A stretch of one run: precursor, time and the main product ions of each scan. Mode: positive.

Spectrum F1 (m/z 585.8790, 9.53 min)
mz:164.078, ab:116 / mz:207.162, ab:226 / mz:255.108, ab:108 /
mz:267.182, ab:198 / mz:307.987, ab:188 / mz:320.235, ab:773 /
mz:321.238, ab:255 / mz:391.278, ab:1000 / mz:392.274, ab:188 /
mz:401.260, ab:101 / mz:408.943, ab:143 / mz:463.268, ab:583 /
mz:464.251, ab:278 / mz:464.274, ab:128 / mz:481.281, ab:384 /
mz:482.284, ab:104 / mz:491.304, ab:175 / mz:548.309, ab:104

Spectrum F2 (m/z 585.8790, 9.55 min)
mz:255.095, ab:140 / mz:262.046, ab:99 / mz:267.175, ab:144 /
mz:320.242, ab:533 / mz:321.249, ab:76 / mz:348.236, ab:130 /
mz:365.264, ab:234 / mz:366.244, ab:187 / mz:375.288, ab:72 /
mz:391.278, ab:1000 / mz:392.249, ab:69 / mz:392.286, ab:92 /
mz:421.216, ab:76 / mz:463.252, ab:200 / mz:463.277, ab:122 /
mz:464.260, ab:178 / mz:481.268, ab:188 / mz:562.327, ab:252

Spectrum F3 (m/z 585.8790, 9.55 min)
mz:84.048, ab:63 / mz:201.131, ab:80 / mz:267.173, ab:104 /
mz:269.175, ab:50 / mz:320.237, ab:406 / mz:321.242, ab:165 /
mz:324.269, ab:50 / mz:339.237, ab:78 / mz:365.267, ab:80 /
mz:366.245, ab:186 / mz:391.278, ab:1000 / mz:393.246, ab:76 /
mz:463.274, ab:224 / mz:481.280, ab:400 / mz:482.280, ab:59 /
mz:491.291, ab:148 / mz:517.881, ab:75 / mz:562.340, ab:96

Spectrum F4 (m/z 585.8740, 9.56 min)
mz:86.099, ab:108 / mz:320.239, ab:428 / mz:339.223, ab:92 /
mz:339.237, ab:63 / mz:365.242, ab:194 / mz:366.254, ab:169 /
mz:375.277, ab:126 / mz:391.281, ab:1000 / mz:392.273, ab:109 /
mz:392.294, ab:142 / mz:463.263, ab:310 / mz:464.284, ab:66 /
mz:477.340, ab:78 / mz:481.272, ab:241 / mz:491.284, ab:62 /
mz:519.305, ab:63 / mz:544.349, ab:185 / mz:562.341, ab:76

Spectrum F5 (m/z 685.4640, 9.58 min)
mz:86.101, ab:681 / mz:132.104, ab:131 / mz:154.160, ab:124 /
mz:169.103, ab:199 / mz:177.171, ab:77 / mz:185.167, ab:229 /
mz:198.082, ab:65 / mz:199.187, ab:1000 / mz:200.188, ab:150 /
mz:201.126, ab:140 / mz:201.139, ab:100 / mz:213.165, ab:96 /
mz:215.102, ab:65 / mz:227.182, ab:674 / mz:228.189, ab:212 /
mz:229.128, ab:301 / mz:295.243, ab:79 / mz:328.196, ab:486

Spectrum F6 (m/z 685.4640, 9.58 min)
mz:86.100, ab:484 / mz:154.166, ab:74 / mz:183.118, ab:116 /
mz:185.166, ab:132 / mz:185.178, ab:70 / mz:199.187, ab:1000 /
mz:200.187, ab:121 / mz:201.129, ab:397 / mz:215.109, ab:155 /
mz:227.181, ab:457 / mz:229.126, ab:172 / mz:245.188, ab:98 /
mz:267.250, ab:66 / mz:296.202, ab:101 / mz:328.201, ab:298 /
mz:342.217, ab:94 / mz:357.018, ab:57 / mz:413.289, ab:63

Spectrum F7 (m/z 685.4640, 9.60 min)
mz:86.099, ab:764 / mz:154.167, ab:89 / mz:169.105, ab:87 /
mz:185.172, ab:156 / mz:199.186, ab:1000 / mz:200.192, ab:162 /
mz:201.130, ab:423 / mz:213.164, ab:84 / mz:215.105, ab:160 /
mz:227.182, ab:323 / mz:228.186, ab:117 / mz:229.129, ab:138 /
mz:245.189, ab:194 / mz:267.249, ab:153 / mz:295.247, ab:112 /
mz:325.185, ab:108 / mz:328.191, ab:307 / mz:342.215, ab:240

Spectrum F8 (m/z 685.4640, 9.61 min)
mz:86.100, ab:498 / mz:183.118, ab:125 / mz:185.165, ab:123 /
mz:199.187, ab:1000 / mz:200.183, ab:151 / mz:201.130, ab:667 /
mz:215.108, ab:187 / mz:227.182, ab:805 / mz:228.179, ab:157 /
mz:229.123, ab:358 / mz:232.086, ab:78 / mz:245.186, ab:167 /
mz:267.249, ab:121 / mz:326.251, ab:93 / mz:328.194, ab:142 /
mz:329.203, ab:82 / mz:342.203, ab:101 / mz:441.286, ab:93

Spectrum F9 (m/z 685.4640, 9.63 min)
mz:86.099, ab:541 / mz:87.100, ab:113 / mz:133.117, ab:118 /
mz:183.120, ab:221 / mz:199.187, ab:1000 / mz:201.128, ab:167 /
mz:202.139, ab:95 / mz:213.164, ab:304 / mz:227.170, ab:155 /
mz:227.185, ab:443 / mz:229.129, ab:179 / mz:232.078, ab:88 /
mz:250.088, ab:103 / mz:295.247, ab:86 / mz:297.197, ab:106 /
mz:328.190, ab:298 / mz:329.199, ab:102 / mz:441.278, ab:214

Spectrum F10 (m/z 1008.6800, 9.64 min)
mz:86.101, ab:307 / mz:199.187, ab:404 / mz:201.130, ab:295 /
mz:227.183, ab:634 / mz:229.125, ab:207 / mz:245.193, ab:155 /
mz:296.207, ab:94 / mz:324.225, ab:717 / mz:328.196, ab:425 /
mz:342.228, ab:1000 / mz:343.230, ab:101 / mz:395.277, ab:153 /
mz:437.312, ab:361 / mz:441.283, ab:500 / mz:455.319, ab:590 /
mz:456.323, ab:104 / mz:568.409, ab:262 / mz:685.466, ab:262

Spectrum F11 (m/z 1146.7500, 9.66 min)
mz:337.220, ab:10 / mz:391.280, ab:11 / mz:463.263, ab:32 /
mz:664.398, ab:7 / mz:689.500, ab:9 / mz:734.510, ab:9 /
mz:760.537, ab:41 / mz:761.533, ab:11 / mz:777.490, ab:161 /
mz:778.494, ab:41 / mz:779.491, ab:10 / mz:832.523, ab:172 /
mz:833.526, ab:58 / mz:834.527, ab:8 / mz:949.531, ab:6 /
mz:1076.687, ab:6 / mz:1128.723, ab:7 / mz:1146.750, ab:1000

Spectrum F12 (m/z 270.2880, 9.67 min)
mz:70.071, ab:43 / mz:81.074, ab:43 / mz:87.061, ab:66 /
mz:88.081, ab:104 / mz:96.084, ab:41 / mz:102.091, ab:97 /
mz:105.036, ab:52 / mz:116.107, ab:43 / mz:116.115, ab:170 /
mz:117.116, ab:41 / mz:130.127, ab:45 / mz:131.062, ab:41 /
mz:133.105, ab:47 / mz:138.952, ab:41 / mz:143.085, ab:47 /
mz:145.106, ab:57 / mz:232.092, ab:50 / mz:270.286, ab:1000

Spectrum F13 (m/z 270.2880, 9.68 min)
mz:71.053, ab:100 / mz:74.061, ab:56 / mz:77.008, ab:53 /
mz:85.108, ab:56 / mz:88.082, ab:82 / mz:95.085, ab:104 /
mz:95.092, ab:53 / mz:102.093, ab:313 / mz:116.112, ab:218 /
mz:117.114, ab:87 / mz:124.093, ab:56 / mz:131.135, ab:69 /
mz:156.968, ab:64 / mz:158.164, ab:73 / mz:176.064, ab:100 /
mz:182.924, ab:78 / mz:214.230, ab:69 / mz:270.285, ab:1000

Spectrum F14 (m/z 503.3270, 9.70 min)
mz:84.049, ab:258 / mz:86.102, ab:1000 / mz:96.090, ab:94 /
mz:102.059, ab:150 / mz:121.107, ab:87 / mz:154.166, ab:86 /
mz:156.103, ab:159 / mz:183.118, ab:115 / mz:185.171, ab:83 /
mz:195.185, ab:79 / mz:199.187, ab:202 / mz:201.128, ab:416 /
mz:227.185, ab:123 / mz:229.140, ab:83 / mz:389.241, ab:88 /
mz:441.327, ab:109 / mz:459.341, ab:88 / mz:503.328, ab:429

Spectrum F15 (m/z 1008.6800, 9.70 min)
mz:86.102, ab:489 / mz:199.186, ab:626 / mz:201.130, ab:565 /
mz:227.182, ab:976 / mz:229.127, ab:428 / mz:245.193, ab:271 /
mz:283.210, ab:233 / mz:324.225, ab:952 / mz:328.198, ab:418 /
mz:342.236, ab:1000 / mz:395.278, ab:277 / mz:437.312, ab:485 /
mz:438.315, ab:171 / mz:441.282, ab:770 / mz:455.323, ab:763 /
mz:550.400, ab:183 / mz:568.413, ab:331 / mz:685.466, ab:423

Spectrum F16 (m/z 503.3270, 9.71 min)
mz:72.085, ab:125 / mz:84.049, ab:180 / mz:86.100, ab:861 /
mz:87.101, ab:139 / mz:102.060, ab:316 / mz:154.164, ab:111 /
mz:183.118, ab:219 / mz:199.185, ab:490 / mz:201.127, ab:597 /
mz:328.199, ab:169 / mz:389.224, ab:182 / mz:389.244, ab:159 /
mz:389.259, ab:242 / mz:441.325, ab:170 / mz:442.352, ab:152 /
mz:459.352, ab:117 / mz:485.314, ab:261 / mz:503.326, ab:1000

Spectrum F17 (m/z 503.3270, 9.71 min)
mz:130.059, ab:62 / mz:154.163, ab:78 / mz:155.090, ab:54 /
mz:183.119, ab:63 / mz:185.167, ab:56 / mz:199.188, ab:318 /
mz:201.126, ab:179 / mz:227.182, ab:187 / mz:229.125, ab:60 /
mz:296.230, ab:85 / mz:314.238, ab:72 / mz:342.241, ab:76 /
mz:389.254, ab:458 / mz:390.253, ab:55 / mz:441.324, ab:166 /
mz:459.334, ab:131 / mz:485.306, ab:122 / mz:503.324, ab:1000

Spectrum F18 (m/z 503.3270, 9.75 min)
mz:84.049, ab:173 / mz:86.102, ab:322 / mz:95.093, ab:57 /
mz:102.058, ab:113 / mz:132.102, ab:56 / mz:201.129, ab:141 /
mz:213.162, ab:77 / mz:283.208, ab:57 / mz:342.236, ab:59 /
mz:389.254, ab:597 / mz:390.266, ab:85 / mz:441.311, ab:82 /
mz:441.336, ab:109 / mz:442.320, ab:59 / mz:459.334, ab:143 /
mz:461.341, ab:69 / mz:485.315, ab:139 / mz:503.325, ab:1000

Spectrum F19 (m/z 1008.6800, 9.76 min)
mz:86.100, ab:420 / mz:199.187, ab:585 / mz:201.130, ab:381 /
mz:227.184, ab:1000 / mz:229.125, ab:348 / mz:245.193, ab:242 /
mz:296.232, ab:259 / mz:324.225, ab:922 / mz:328.197, ab:510 /
mz:342.203, ab:227 / mz:342.214, ab:289 / mz:342.239, ab:878 /
mz:395.278, ab:252 / mz:437.309, ab:356 / mz:441.283, ab:542 /
mz:455.320, ab:723 / mz:456.325, ab:278 / mz:685.468, ab:304

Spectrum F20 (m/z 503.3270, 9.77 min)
mz:84.048, ab:261 / mz:86.101, ab:719 / mz:95.090, ab:76 /
mz:102.058, ab:108 / mz:109.103, ab:66 / mz:121.108, ab:86 /
mz:134.034, ab:63 / mz:152.106, ab:57 / mz:154.160, ab:143 /
mz:199.188, ab:279 / mz:201.128, ab:166 / mz:227.182, ab:310 /
mz:267.250, ab:54 / mz:296.204, ab:103 / mz:389.256, ab:334 /
mz:441.326, ab:257 / mz:459.331, ab:81 / mz:503.327, ab:1000

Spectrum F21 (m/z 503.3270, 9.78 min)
mz:183.119, ab:168 / mz:185.169, ab:75 / mz:193.023, ab:55 /
mz:197.134, ab:79 / mz:199.184, ab:348 / mz:201.129, ab:451 /
mz:244.137, ab:54 / mz:253.233, ab:54 / mz:324.221, ab:151 /
mz:342.229, ab:126 / mz:363.822, ab:69 / mz:389.256, ab:448 /
mz:427.440, ab:67 / mz:441.327, ab:82 / mz:459.333, ab:193 /
mz:485.321, ab:56 / mz:486.319, ab:83 / mz:503.322, ab:1000

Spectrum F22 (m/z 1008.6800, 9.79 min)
mz:86.101, ab:532 / mz:199.186, ab:564 / mz:201.128, ab:376 /
mz:227.182, ab:941 / mz:229.129, ab:267 / mz:245.196, ab:233 /
mz:314.234, ab:148 / mz:324.225, ab:840 / mz:328.195, ab:578 /
mz:338.239, ab:188 / mz:342.232, ab:1000 / mz:395.279, ab:173 /
mz:437.313, ab:360 / mz:441.287, ab:352 / mz:442.287, ab:192 /
mz:455.327, ab:527 / mz:568.417, ab:148 / mz:685.459, ab:530

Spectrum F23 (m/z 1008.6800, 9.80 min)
mz:86.101, ab:584 / mz:199.187, ab:560 / mz:201.129, ab:441 /
mz:227.183, ab:1000 / mz:229.125, ab:334 / mz:283.209, ab:262 /
mz:296.233, ab:224 / mz:324.227, ab:814 / mz:328.195, ab:527 /
mz:338.241, ab:234 / mz:342.211, ab:304 / mz:342.238, ab:444 /
mz:427.260, ab:274 / mz:437.298, ab:500 / mz:441.279, ab:660 /
mz:455.325, ab:481 / mz:456.329, ab:231 / mz:568.402, ab:246

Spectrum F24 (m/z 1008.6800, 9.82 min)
mz:86.100, ab:365 / mz:185.170, ab:250 / mz:199.187, ab:304 /
mz:201.128, ab:454 / mz:227.183, ab:600 / mz:324.228, ab:1000 /
mz:325.189, ab:196 / mz:328.188, ab:208 / mz:342.236, ab:750 /
mz:360.225, ab:228 / mz:409.314, ab:205 / mz:423.267, ab:216 /
mz:437.318, ab:631 / mz:441.289, ab:356 / mz:455.314, ab:683 /
mz:456.331, ab:402 / mz:568.405, ab:279 / mz:685.469, ab:286

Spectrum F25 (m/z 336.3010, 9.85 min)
mz:69.074, ab:193 / mz:72.051, ab:281 / mz:77.042, ab:389 /
mz:81.073, ab:465 / mz:82.080, ab:225 / mz:83.088, ab:246 /
mz:86.053, ab:260 / mz:91.059, ab:901 / mz:93.076, ab:444 /
mz:95.088, ab:748 / mz:97.069, ab:234 / mz:97.112, ab:298 /
mz:107.090, ab:228 / mz:109.070, ab:529 / mz:109.104, ab:307 /
mz:119.088, ab:617 / mz:165.132, ab:1000 / mz:179.153, ab:380

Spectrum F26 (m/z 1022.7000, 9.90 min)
mz:86.100, ab:426 / mz:199.187, ab:514 / mz:201.130, ab:295 /
mz:227.183, ab:700 / mz:229.127, ab:351 / mz:245.191, ab:152 /
mz:296.203, ab:138 / mz:324.226, ab:521 / mz:342.210, ab:560 /
mz:342.237, ab:582 / mz:409.299, ab:241 / mz:437.308, ab:379 /
mz:455.311, ab:1000 / mz:456.307, ab:158 / mz:550.400, ab:138 /
mz:568.401, ab:346 / mz:699.480, ab:194 / mz:1022.713, ab:152

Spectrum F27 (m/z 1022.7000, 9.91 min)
mz:86.099, ab:284 / mz:199.187, ab:408 / mz:201.129, ab:217 /
mz:227.182, ab:570 / mz:229.126, ab:221 / mz:245.191, ab:175 /
mz:267.248, ab:115 / mz:283.211, ab:101 / mz:296.212, ab:163 /
mz:324.224, ab:718 / mz:342.219, ab:961 / mz:409.291, ab:178 /
mz:437.308, ab:304 / mz:455.309, ab:1000 / mz:456.321, ab:140 /
mz:568.408, ab:268 / mz:569.402, ab:98 / mz:699.485, ab:190

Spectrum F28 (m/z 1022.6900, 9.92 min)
mz:86.101, ab:451 / mz:199.185, ab:510 / mz:201.130, ab:164 /
mz:227.183, ab:665 / mz:229.126, ab:264 / mz:245.195, ab:196 /
mz:324.223, ab:811 / mz:342.211, ab:684 / mz:342.237, ab:710 /
mz:343.211, ab:127 / mz:409.295, ab:138 / mz:427.308, ab:250 /
mz:437.313, ab:271 / mz:455.312, ab:1000 / mz:456.314, ab:137 /
mz:550.396, ab:154 / mz:568.408, ab:255 / mz:699.483, ab:278

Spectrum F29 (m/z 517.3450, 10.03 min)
mz:86.100, ab:28 / mz:95.091, ab:33 / mz:109.108, ab:32 /
mz:115.061, ab:35 / mz:130.053, ab:35 / mz:147.051, ab:41 /
mz:181.089, ab:55 / mz:229.130, ab:55 / mz:241.163, ab:42 /
mz:286.174, ab:38 / mz:296.328, ab:33 / mz:371.254, ab:29 /
mz:403.268, ab:165 / mz:403.285, ab:46 / mz:473.344, ab:138 /
mz:488.350, ab:43 / mz:500.337, ab:29 / mz:517.339, ab:1000

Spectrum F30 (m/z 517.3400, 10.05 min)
mz:79.058, ab:88 / mz:86.101, ab:107 / mz:195.104, ab:94 /
mz:229.124, ab:88 / mz:272.140, ab:88 / mz:309.301, ab:131 /
mz:334.023, ab:143 / mz:371.247, ab:193 / mz:390.094, ab:75 /
mz:403.268, ab:224 / mz:404.272, ab:130 / mz:457.814, ab:101 /
mz:473.341, ab:120 / mz:474.355, ab:75 / mz:475.353, ab:109 /
mz:476.808, ab:88 / mz:484.297, ab:93 / mz:517.339, ab:1000
